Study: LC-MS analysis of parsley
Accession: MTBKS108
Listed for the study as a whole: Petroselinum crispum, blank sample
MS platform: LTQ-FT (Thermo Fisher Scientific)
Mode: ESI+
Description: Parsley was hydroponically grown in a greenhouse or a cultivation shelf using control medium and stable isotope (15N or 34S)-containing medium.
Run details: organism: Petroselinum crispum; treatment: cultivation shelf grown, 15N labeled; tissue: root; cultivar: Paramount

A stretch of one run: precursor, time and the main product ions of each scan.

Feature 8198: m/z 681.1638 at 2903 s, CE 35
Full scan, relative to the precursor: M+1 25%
286.0747:84 287.0966:86 301.1707:999 302.1494:916 303.1213:175 464.1395:69 549.3632:181 550.2232:703 551.2217:196 596.2296:116

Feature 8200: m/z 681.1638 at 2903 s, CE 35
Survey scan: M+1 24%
258.1395:25 286.1566:74 301.1185:999 463.2346:62 505.2085:36 549.3015:473 595.3295:62

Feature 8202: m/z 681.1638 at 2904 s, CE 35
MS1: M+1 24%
258.1028:32 286.1349:100 301.1329:999 302.1364:175 433.2315:21 463.1453:52 505.2167:37 549.2138:502 550.2532:118 595.2364:73

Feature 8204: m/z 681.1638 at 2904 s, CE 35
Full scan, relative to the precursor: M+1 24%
286.1422:96 287.1460:79 301.1320:996 302.1492:999 303.2219:145 464.1863:68 549.1746:191 550.1782:801 551.2393:168 596.2685:110

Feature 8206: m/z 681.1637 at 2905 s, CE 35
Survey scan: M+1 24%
258.1837:29 286.1410:90 301.1188:999 463.2313:61 505.2855:41 549.1992:502 595.2100:85

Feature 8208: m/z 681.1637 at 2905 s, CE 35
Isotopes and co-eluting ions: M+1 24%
258.1356:26 286.1184:101 301.1108:999 302.1299:160 463.1471:40 505.1807:34 549.2145:450 550.2180:93 595.1833:77

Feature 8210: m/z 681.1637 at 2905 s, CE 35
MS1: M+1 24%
286.1422:89 287.0986:83 301.1673:999 302.1469:908 303.2210:140 464.1685:72 549.2255:178 550.2214:690 551.2247:161 596.2168:106

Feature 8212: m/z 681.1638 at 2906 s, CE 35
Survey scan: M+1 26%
258.1338:24 286.1512:81 301.1279:999 463.1991:43 505.2861:37 549.1927:458 595.2592:65

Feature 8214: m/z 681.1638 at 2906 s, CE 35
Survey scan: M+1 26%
258.1136:25 286.0918:86 301.1633:999 302.1330:169 463.1960:46 505.2050:36 549.1890:477 550.3101:123 595.1862:76

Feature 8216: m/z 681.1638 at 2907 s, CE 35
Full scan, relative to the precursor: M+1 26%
286.1580:95 287.1181:78 301.1392:897 302.1705:999 303.1893:157 464.2886:70 549.2380:163 550.2117:695 551.2996:161 596.2178:118

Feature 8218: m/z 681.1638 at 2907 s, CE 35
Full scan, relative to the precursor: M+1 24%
258.1722:32 286.1339:89 301.1283:999 463.1332:62 505.3165:44 549.2597:487 595.1649:62

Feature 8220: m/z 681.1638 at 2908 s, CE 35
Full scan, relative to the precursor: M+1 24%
258.0404:24 286.1412:91 301.1641:999 302.1660:147 433.2029:21 463.1927:55 505.2304:26 549.1809:521 550.1615:107 595.1552:75

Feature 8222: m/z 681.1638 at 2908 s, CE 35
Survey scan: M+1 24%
286.1049:93 287.1268:88 301.1395:999 302.1657:954 303.1274:133 464.1571:76 549.1805:185 550.1731:769 551.2846:174 596.1790:121

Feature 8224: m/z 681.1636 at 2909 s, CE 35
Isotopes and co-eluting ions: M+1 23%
286.1307:88 301.1162:999 463.2215:63 505.2661:40 549.2458:444 595.2339:59

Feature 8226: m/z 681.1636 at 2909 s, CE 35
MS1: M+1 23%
258.0767:23 286.1316:93 301.1738:999 302.1351:167 433.2265:23 463.1780:42 505.2297:39 549.2108:500 550.1853:124 595.1193:62

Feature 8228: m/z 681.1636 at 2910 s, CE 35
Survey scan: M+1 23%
286.0793:78 287.2068:76 301.1241:916 302.1739:999 303.1852:117 464.2206:56 549.3177:204 550.2252:699 551.2799:141 596.2438:125

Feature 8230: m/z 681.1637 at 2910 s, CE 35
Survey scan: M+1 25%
258.1935:28 286.1897:82 301.1143:999 463.2314:64 505.2509:32 549.2239:469 595.2106:64

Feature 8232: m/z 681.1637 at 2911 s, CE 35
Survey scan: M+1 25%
258.1469:22 286.1299:98 301.1407:999 302.2280:131 463.1753:49 505.2644:33 549.2107:480 550.1991:98 595.1674:72

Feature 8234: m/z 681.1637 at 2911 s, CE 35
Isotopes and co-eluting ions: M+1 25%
286.1348:96 287.1501:69 301.1776:968 302.1648:999 303.2321:139 464.1813:59 549.4243:235 550.2725:704 551.2529:152 596.2211:116

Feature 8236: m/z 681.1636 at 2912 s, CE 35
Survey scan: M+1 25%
258.1532:28 286.1126:101 301.1466:999 463.2066:53 505.2205:36 549.1824:493 595.1524:64

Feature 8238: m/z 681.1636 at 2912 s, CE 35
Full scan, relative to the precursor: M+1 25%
258.0701:36 286.1250:90 301.1595:999 302.1588:135 433.2105:26 463.1776:43 505.2272:35 549.2202:521 550.3048:92 595.1759:64

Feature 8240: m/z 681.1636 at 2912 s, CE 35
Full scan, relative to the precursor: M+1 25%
286.1309:97 287.1345:82 301.1633:935 302.1411:999 303.1580:114 464.2242:54 549.3293:241 550.2300:773 551.1899:137 596.1909:94

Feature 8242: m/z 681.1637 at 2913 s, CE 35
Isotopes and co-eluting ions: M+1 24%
258.2351:28 286.1030:92 301.1594:999 463.2649:47 505.1440:40 549.2578:533 595.2613:62

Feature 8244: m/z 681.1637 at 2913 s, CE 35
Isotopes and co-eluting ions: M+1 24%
258.1968:24 286.1432:92 301.1646:999 302.1932:140 433.3076:20 463.1843:36 505.2425:37 549.2291:503 550.2220:101 595.1691:57

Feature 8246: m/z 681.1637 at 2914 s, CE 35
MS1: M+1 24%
286.1293:93 287.1340:79 301.1227:881 302.1607:999 303.1836:100 464.1877:58 549.3242:231 550.2286:729 551.2962:132 596.1834:94

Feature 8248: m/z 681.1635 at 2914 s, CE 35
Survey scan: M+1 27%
258.1956:25 286.0809:90 301.1381:999 433.2176:21 463.2285:44 505.3420:32 549.1790:503 595.1895:53

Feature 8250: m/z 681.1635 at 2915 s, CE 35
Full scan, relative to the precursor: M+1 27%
258.1398:30 286.1058:92 301.1542:999 302.2274:129 433.2334:29 463.1609:34 505.1791:31 549.1582:527 550.2558:94 595.1927:53

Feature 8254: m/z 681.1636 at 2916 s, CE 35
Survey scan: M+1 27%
258.1283:31 286.1776:91 301.1375:999 433.3094:26 463.2291:51 505.1619:33 549.2200:532 595.2761:65

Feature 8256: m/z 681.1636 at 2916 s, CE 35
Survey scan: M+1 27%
258.1532:31 286.0956:90 301.1641:999 302.1990:172 433.2383:30 463.1866:43 505.1893:27 549.2091:485 550.1915:131 595.1580:63

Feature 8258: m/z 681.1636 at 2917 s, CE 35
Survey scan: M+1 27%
286.1855:92 287.2022:73 301.1497:987 302.1550:999 303.2252:123 464.1898:66 549.3472:250 550.2307:743 551.2502:186 596.0821:123
